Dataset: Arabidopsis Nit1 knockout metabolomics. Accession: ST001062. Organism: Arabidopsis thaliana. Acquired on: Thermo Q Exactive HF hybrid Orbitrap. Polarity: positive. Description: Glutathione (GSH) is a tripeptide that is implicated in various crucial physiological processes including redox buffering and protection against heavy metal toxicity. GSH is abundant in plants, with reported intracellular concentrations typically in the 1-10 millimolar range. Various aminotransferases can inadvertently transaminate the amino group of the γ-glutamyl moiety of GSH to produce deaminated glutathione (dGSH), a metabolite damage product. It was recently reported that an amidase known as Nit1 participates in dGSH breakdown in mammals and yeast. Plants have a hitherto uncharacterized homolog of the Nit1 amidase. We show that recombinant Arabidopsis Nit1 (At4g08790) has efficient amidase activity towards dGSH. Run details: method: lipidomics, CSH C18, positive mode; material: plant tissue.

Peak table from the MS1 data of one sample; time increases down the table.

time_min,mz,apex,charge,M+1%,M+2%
11.38,214.9534,3.3e5,-,-,-
11.38,317.1153,8.4e5,-,-,-
11.38,338.2331,4.3e5,-,-,-
11.38,663.4543,3.5e5,-,-,-
11.39,132.1385,6.3e5,-,-,-
11.41,211.1938,3.5e5,-,-,-
11.41,910.8381,4.8e5,1,63,-
11.42,218.9201,3.7e5,-,-,-
11.42,214.0709,3.3e5,-,-,-
11.43,163.1331,1.9e6,-,-,-
11.44,545.5092,8.0e5,1,46,-
11.44,851.7627,5.7e5,-,-,-
11.44,135.0840,3.7e5,-,-,-
11.46,846.8075,6.7e5,1,70,-
11.46,214.9537,3.4e5,-,-,-
11.46,852.7652,3.2e5,-,-,-
11.46,214.1488,3.7e5,-,-,-
11.47,150.0269,3.6e6,-,-,-
11.48,236.0723,2.0e6,-,-,-
11.49,150.0269,3.4e6,-,-,-
11.50,216.9230,1.1e6,-,-,-
11.50,579.2938,6.2e5,-,-,-
11.50,976.8853,4.9e5,1,87,26
11.52,214.0314,3.6e5,-,-,-
11.53,214.0709,4.1e5,-,-,-
11.53,880.8346,3.6e5,1,61,-
11.54,545.5092,8.9e5,1,55,-
11.56,150.0269,4.0e6,-,-,-
11.56,214.1020,1.7e6,-,-,-
11.56,279.1775,5.3e5,-,-,-
11.56,130.1623,5.0e5,-,-,-
11.56,283.2748,3.3e5,-,-,-
11.56,142.0042,3.3e5,-,-,-
11.57,149.0166,3.4e5,-,-,-
11.58,135.0840,3.3e5,-,-,-
11.59,163.1331,2.0e6,-,-,-
11.59,149.0206,7.2e5,-,-,-
11.59,352.2488,5.2e5,-,-,-
11.59,129.1024,4.9e5,-,-,-
11.60,214.0743,6.1e5,-,-,-
11.60,130.1616,5.1e5,-,-,-
11.60,121.0286,3.3e5,-,-,-
11.62,214.1056,6.5e5,-,-,-
11.63,380.2799,8.0e5,-,-,-
11.63,746.6313,4.7e5,-,-,-
11.65,732.6623,7.7e5,-,-,-
11.65,369.4872,6.9e5,-,-,-
11.65,159.1171,6.1e5,-,-,-
11.65,367.4023,5.2e5,-,-,-
11.66,367.4131,7.2e5,-,-,-
11.66,187.1483,5.1e5,-,-,-
11.67,737.6963,7.0e5,-,-,-
11.67,371.3070,6.7e5,-,-,-
11.67,261.2581,6.1e5,-,-,-
11.68,257.2267,2.9e6,1,22,-
11.68,203.1797,2.8e6,1,8,-
11.68,219.2111,2.4e6,-,-,-
11.68,259.2424,2.3e6,1,13,-
11.68,149.1327,2.2e6,-,-,-
11.68,233.2267,1.9e6,1,15,-
11.68,287.2737,1.9e6,1,19,-
11.68,215.1797,1.7e6,-,-,-
11.68,247.2423,1.5e6,-,-,-
11.68,133.1014,1.4e6,-,-,-
11.68,313.2892,1.4e6,-,-,-
11.68,273.2580,1.4e6,-,-,-
11.68,285.2580,1.3e6,-,-,-
11.68,304.2111,1.2e6,-,-,-
11.68,725.6255,1.2e6,-,-,-
11.68,299.2734,1.0e6,-,-,-
11.68,193.1954,9.8e5,-,-,-
11.68,201.1640,9.5e5,-,-,-
11.68,163.1483,9.3e5,-,-,-
11.68,245.2267,9.2e5,-,-,-
11.68,301.2894,8.1e5,-,-,-
11.68,131.0856,6.8e5,-,-,-
11.68,271.2423,6.1e5,-,-,-
11.68,181.1710,3.3e6,2,12,-
11.68,229.1954,1.8e6,-,-,-
11.68,189.1641,1.8e6,-,-,-
11.68,181.4218,1.8e6,-,-,-
11.68,217.1952,1.5e6,-,-,-
11.68,386.3782,1.4e6,-,-,-
11.68,205.1954,1.3e6,-,-,-
11.68,378.1756,1.1e6,-,-,-
11.68,360.8339,1.1e6,-,-,-
11.68,179.1796,7.9e5,-,-,-
11.68,371.3164,6.4e5,-,-,-
11.68,241.1954,6.0e5,-,-,-
11.69,181.1762,2.2e6,-,-,-
11.69,707.6718,2.1e6,-,-,-
11.69,708.6744,1.6e6,-,-,-
11.69,181.4269,1.2e6,-,-,-
11.69,751.7073,1.1e6,-,-,-
11.69,387.3823,7.2e5,-,-,-
11.69,145.1015,5.7e5,-,-,-
11.71,745.6272,1.0e6,-,-,-
11.71,367.3365,3.9e5,-,-,-
11.74,886.8383,1.2e6,1,61,18
11.75,130.1615,3.6e5,-,-,-
11.77,226.9516,8.1e5,-,-,-
11.77,216.9230,7.9e5,-,-,-
11.77,129.1024,4.6e5,-,-,-
11.78,324.2173,7.7e5,-,-,-
11.78,978.9048,7.2e5,1,73,-
11.78,317.1152,6.2e5,-,-,-
11.80,131.1625,2.8e6,-,-,-
11.80,545.5091,5.0e5,1,45,-
11.80,579.2935,4.2e5,-,-,-
11.80,879.7932,3.2e5,-,-,-
11.80,874.8385,5.4e5,1,54,-
11.80,213.1917,5.2e5,-,-,-
11.80,214.0340,4.0e5,-,-,-
11.83,149.0306,3.3e5,-,-,-
11.84,908.8661,6.8e5,1,72,24
11.87,214.1477,4.3e5,-,-,-
11.88,130.1615,5.2e5,-,-,-
11.89,213.1909,5.5e5,-,-,-
11.89,214.1444,3.3e5,-,-,-
11.91,980.7805,6.9e5,2,85,-
11.91,214.1090,5.0e5,-,-,-
11.91,149.0305,3.2e5,-,-,-
11.94,1127.0631,1.3e6,1,91,44
11.94,214.0708,4.4e5,-,-,-
11.95,149.0198,8.3e5,-,-,-
11.95,951.2954,4.4e5,2,121,-
11.95,371.2409,3.7e5,-,-,-
11.96,369.3521,1.5e6,1,26,-
11.96,914.8702,1.2e6,1,67,35
11.96,954.9004,4.2e5,1,89,-
11.96,752.7283,4.1e5,1,46,-
11.97,213.1908,6.2e5,-,-,-
11.98,1017.2889,8.7e5,2,177,-
12.00,131.1625,3.0e6,-,-,-
12.00,987.8058,1.1e6,2,144,-
12.00,545.5090,3.8e5,1,24,-
12.01,447.3476,4.3e5,-,-,-
12.02,1054.7989,3.4e6,2,143,-
12.02,1054.2980,1.5e6,-,-,-
12.02,214.1090,4.0e5,-,-,-
12.03,149.0300,6.1e5,-,-,-
12.04,1024.3149,6.2e5,2,150,-
12.06,1091.3081,2.1e6,2,194,-
12.07,1061.8249,1.7e6,2,136,-
12.07,1061.3247,7.6e5,-,-,-
12.07,149.0308,4.2e5,-,-,-
12.08,532.4400,5.6e5,-,-,-
12.08,1128.3171,4.1e6,-,-,-
12.08,1195.1263,7.6e5,1,68,-
12.08,125.5326,5.4e5,-,-,-
12.09,942.9012,3.1e6,1,82,25
12.09,1098.8336,1.7e6,2,151,-
12.09,613.5719,5.2e5,-,-,-
12.09,947.8567,4.3e5,-,-,-
12.09,125.4770,3.8e5,-,-,-
12.10,149.0162,4.5e5,-,-,-
12.11,1135.8441,1.6e6,2,195,-
12.11,129.7002,7.0e5,-,-,-
12.11,129.6447,6.7e5,-,-,-
12.11,129.5892,5.7e5,-,-,-
12.11,129.7557,5.6e5,-,-,-
12.13,131.1625,3.5e6,-,-,-
12.13,1172.3530,8.7e5,2,166,-
12.13,982.9336,3.8e5,-,-,-
12.14,535.4305,1.2e6,1,39,-
12.16,996.9484,1.2e6,1,65,21
12.16,149.0296,3.4e5,-,-,-
12.17,135.0840,4.0e5,-,-,-
12.17,970.9327,2.8e6,1,78,24
12.17,613.5712,4.2e5,-,-,-
12.19,214.1019,1.5e6,-,-,-
12.22,131.1625,3.7e6,-,-,-
12.23,214.0742,7.0e5,-,-,-
12.23,213.1912,6.7e5,-,-,-
12.24,998.9642,1.6e6,1,90,-
12.24,214.1091,3.7e5,-,-,-
12.27,214.0707,4.2e5,-,-,-
12.29,159.0113,1.8e6,-,-,-
12.29,492.4053,1.3e6,1,37,-
12.29,225.2095,1.2e6,-,-,-
12.29,1027.9994,4.6e5,-,-,-
12.29,210.0844,4.1e5,-,-,-
12.30,211.1939,1.7e6,-,-,-
12.30,149.0305,4.3e5,-,-,-
12.30,239.2250,3.6e5,-,-,-
12.32,338.3420,8.3e5,-,-,-
12.32,381.2836,5.3e5,-,-,-
12.32,227.2067,3.9e5,-,-,-
12.32,480.3963,3.7e5,-,-,-
12.32,367.3362,1.2e6,1,35,-
12.34,167.0340,1.4e6,-,-,-
12.34,135.0840,4.2e5,-,-,-
12.34,279.1361,3.3e5,-,-,-
12.35,214.1021,1.6e6,-,-,-
12.36,214.0321,4.9e5,-,-,-
12.36,217.9704,3.7e5,-,-,-
12.37,659.6347,4.2e6,1,43,-
12.37,1115.0849,2.1e6,1,88,27
12.37,1129.0988,5.9e5,1,87,35
12.37,243.2111,4.0e5,-,-,-
12.37,1072.0178,4.0e5,-,-,-
12.39,214.1089,4.5e5,-,-,-
12.39,214.1464,4.4e5,-,-,-
12.41,279.1827,4.0e5,-,-,-
12.42,368.2705,3.3e5,-,-,-
12.42,419.3159,4.1e5,-,-,-
12.44,212.0747,5.4e5,-,-,-
12.44,130.1534,3.4e5,-,-,-
12.46,857.7380,3.5e5,1,63,-
12.47,279.1775,9.5e5,-,-,-
12.47,265.1440,5.8e5,-,-,-
12.47,151.0275,5.0e5,-,-,-
12.48,393.2909,9.8e5,-,-,-
12.48,338.2332,7.2e5,1,30,-
12.48,121.0286,5.8e5,-,-,-
12.49,323.1970,1.2e6,-,-,-
12.49,130.1614,1.0e6,-,-,-
12.49,283.2748,4.8e5,-,-,-
12.51,206.0896,2.9e6,-,-,-
12.51,380.2799,2.2e6,-,-,-
12.51,352.2487,9.8e5,-,-,-
12.52,209.0811,3.6e6,1,12,-
12.52,191.0706,2.9e6,-,-,-
12.54,149.0171,7.0e5,-,-,-
12.54,214.1449,3.9e5,-,-,-
12.56,132.1385,1.1e6,-,-,-
12.56,214.0346,4.3e5,-,-,-
12.57,279.1452,7.0e5,-,-,-
12.57,149.0310,6.0e5,-,-,-
12.57,192.0738,3.8e5,-,-,-
12.57,342.1919,3.3e5,-,-,-
12.58,369.3522,4.5e5,-,-,-
12.58,130.1649,4.0e5,-,-,-
12.58,301.1950,3.9e5,-,-,-
12.58,214.0804,1.7e6,-,-,-
12.59,237.0760,3.9e5,-,-,-
12.60,135.0840,4.6e5,-,-,-
12.61,435.3223,3.9e5,1,24,-
12.62,371.2408,4.1e5,-,-,-
12.63,149.0308,5.5e5,-,-,-
12.63,214.0995,1.3e6,-,-,-
12.63,214.1057,8.7e5,-,-,-
12.63,279.1825,4.0e5,-,-,-
12.64,130.1535,3.5e5,-,-,-
12.64,236.0721,2.8e6,-,-,-
12.64,214.1090,4.4e5,-,-,-
12.64,214.0323,4.2e5,-,-,-
12.66,256.8208,4.1e5,-,-,-
12.67,413.2668,3.4e6,-,-,-
12.67,229.1094,6.4e5,-,-,-
12.67,277.9109,5.6e5,-,-,-
12.68,144.1749,1.2e6,-,-,-
12.68,579.2936,3.5e5,-,-,-
12.69,156.1134,1.9e6,1,10,-
12.69,132.1385,9.5e5,1,9,-
12.69,414.2702,9.4e5,1,17,-
12.69,206.8942,4.5e5,-,-,-
12.69,218.9201,8.4e5,-,-,-
12.69,129.1024,8.4e5,-,-,-
12.69,342.8694,3.9e5,-,-,-
12.70,216.9230,2.6e6,-,-,-
12.70,247.1669,2.4e6,1,12,-
12.70,420.8855,1.2e6,-,-,-
12.70,352.8979,1.1e6,-,-,-
12.70,158.9643,1.1e6,-,-,-
12.70,488.8732,8.5e5,-,-,-
12.70,284.9108,5.0e5,-,-,-
12.70,354.8952,3.7e5,-,-,-
12.70,410.8566,3.7e5,-,-,-
12.70,478.8445,3.3e5,-,-,-
12.70,422.8825,3.3e5,-,-,-
12.71,430.9144,2.7e6,-,-,-
12.71,362.9269,2.4e6,-,-,-
12.71,317.1154,2.3e6,1,20,8
12.71,498.9021,1.4e6,-,-,-
12.71,294.9396,1.3e6,-,-,-
12.71,429.2410,6.5e5,-,-,-
12.71,178.0952,4.6e5,-,-,-
12.71,472.9022,3.4e5,-,-,-
12.72,300.1451,2.9e6,-,-,-
12.72,242.1210,2.4e6,1,9,-
12.72,187.0579,1.8e6,1,16,7
12.72,258.0981,1.7e6,-,-,-
12.72,200.0741,1.1e6,1,13,-
12.72,252.0460,9.6e5,-,-,-
12.72,488.9563,4.0e5,-,-,-
12.72,128.9537,1.6e6,-,-,-
12.72,198.9569,1.2e6,-,-,-
12.72,284.9938,1.1e6,-,-,-
12.72,146.1655,9.2e5,-,-,-
12.72,420.9687,4.5e5,-,-,-
12.72,160.1811,4.0e5,-,-,-
12.72,332.9160,3.3e5,-,-,-
12.73,188.9282,3.7e5,-,-,-
12.73,236.9335,3.5e5,-,-,-
12.74,128.9538,2.1e6,-,-,-
12.74,264.9286,8.2e5,-,-,-
12.74,230.1406,7.2e5,1,13,-
12.74,258.1502,5.6e5,-,-,-
12.74,325.2210,4.5e5,-,-,-
12.75,362.9269,1.2e6,-,-,-
12.75,430.9144,8.9e5,-,-,-
12.75,420.8855,5.4e5,-,-,-
12.76,294.9394,6.6e5,-,-,-
12.76,352.8980,5.8e5,-,-,-
12.76,488.8734,3.5e5,-,-,-
12.81,164.9208,9.1e5,-,-,-
